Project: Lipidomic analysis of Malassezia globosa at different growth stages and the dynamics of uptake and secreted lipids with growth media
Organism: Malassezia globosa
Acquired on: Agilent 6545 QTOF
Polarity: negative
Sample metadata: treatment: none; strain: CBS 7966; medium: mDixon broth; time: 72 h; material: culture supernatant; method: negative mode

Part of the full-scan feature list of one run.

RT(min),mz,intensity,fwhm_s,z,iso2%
11.02,277.015,1.0e3,3,-,-
11.02,231.013,1.1e3,5,-,-
11.03,115.921,1.9e3,3,-,-
11.03,104.021,1.3e3,1,-,-
11.05,246.065,9.5e2,4,-,-
11.05,262.039,9.5e2,5,-,-
11.06,217.035,9.7e2,3,-,-
11.08,182.988,1.5e3,2,-,-
11.08,116.026,1.1e3,3,-,-
11.10,532.319,9.3e2,15,-,-
11.11,489.316,1.7e3,21,1,-
11.11,234.026,1.5e3,4,-,-
11.12,311.170,2.0e3,9,-,-
11.12,221.024,1.0e3,4,-,-
11.12,263.035,9.3e2,4,-,-
11.12,262.038,9.2e2,13,-,-
11.13,192.015,1.1e3,1,-,-
11.15,160.009,1.0e3,10,-,-
11.16,128.999,1.1e3,10,-,-
11.17,601.485,1.7e3,5,1,-
11.21,177.002,1.3e3,3,-,-
11.21,203.033,1.0e3,6,-,-
11.22,284.269,1.0e3,7,-,-
11.24,112.007,1.7e3,2,-,-
11.25,161.004,1.1e3,2,-,-
11.25,102.006,9.8e2,3,-,-
11.28,207.010,1.2e3,3,-,-
11.28,176.020,9.8e2,2,-,-
11.28,156.016,9.4e2,2,-,-
11.29,255.234,9.6e2,7,-,-
11.30,247.060,1.0e3,4,-,-
11.32,161.004,1.0e3,2,-,-
11.32,115.920,1.7e3,4,-,-
11.32,116.025,9.7e2,2,-,-
11.36,186.007,2.4e3,3,-,-
11.36,109.041,1.2e3,2,-,-
11.37,220.027,1.2e3,2,-,-
11.38,231.012,1.3e3,2,-,-
11.39,177.017,1.5e3,5,-,-
11.40,103.001,2.4e3,4,-,-
11.40,627.501,1.6e3,5,1,-
11.40,174.024,1.6e3,6,-,-
11.41,128.998,1.4e3,4,-,-
11.42,156.014,1.3e3,5,-,-
11.42,234.026,1.1e3,4,-,-
11.43,206.015,1.3e3,5,-,-
11.43,231.015,1.2e3,3,-,-
11.43,173.010,1.2e3,5,-,-
11.45,263.035,9.7e2,4,-,-
11.45,339.201,2.0e3,3,-,-
11.47,219.028,1.2e3,6,-,-
11.48,202.001,9.7e2,9,-,-
11.49,207.011,1.1e3,3,-,-
11.51,489.315,1.4e3,4,-,-
11.51,160.009,1.0e3,6,-,-
11.52,119.025,1.2e3,7,-,-
11.53,190.019,1.6e3,5,-,-
11.53,161.005,1.3e3,9,-,-
11.53,245.027,9.9e2,6,-,-
11.56,219.048,1.3e3,2,-,-
11.58,107.025,9.7e2,7,-,-
11.58,189.022,9.6e2,8,-,-
11.59,529.323,1.0e3,4,-,-
11.59,673.543,2.1e3,4,-,-
11.61,247.025,1.7e3,2,-,-
11.62,674.547,1.2e3,5,-,-
11.63,206.015,1.2e3,3,-,-
11.63,128.002,9.6e2,9,-,-
11.65,128.999,1.3e3,11,-,-
11.66,915.602,1.2e3,4,1,-
11.67,104.997,1.7e3,3,-,-
11.68,104.021,9.9e2,14,-,-
11.69,123.902,1.6e3,4,-,-
11.69,544.352,1.4e3,5,-,-
11.69,559.329,1.5e3,4,-,-
11.70,245.031,1.2e3,3,-,-
11.70,573.361,1.0e3,4,1,-
11.70,546.351,1.2e3,4,1,-
11.70,513.329,1.1e3,7,-,-
11.71,589.355,1.1e3,4,1,-
11.72,335.013,1.0e3,4,-,-
11.74,220.029,1.0e3,3,-,-
11.75,104.001,1.5e3,2,-,-
11.75,139.007,1.3e3,7,-,-
11.75,460.314,1.2e3,9,-,-
11.76,219.028,1.2e3,8,-,-
11.76,655.528,1.2e3,8,1,-
11.76,230.014,1.1e3,2,-,-
11.78,160.008,1.0e3,14,-,-
11.80,234.026,1.2e3,6,-,-
11.82,731.624,1.2e3,7,-,-
11.82,186.956,9.6e2,15,-,-
11.83,746.611,1.6e3,11,-,-
11.83,337.207,9.4e2,8,-,-
11.85,192.014,1.1e3,3,-,-
11.86,172.830,1.5e3,6,-,-
11.86,156.014,1.6e3,2,-,-
11.86,719.589,1.0e3,9,-,-
11.88,517.321,1.0e3,9,-,-
11.88,710.651,1.0e3,6,-,-
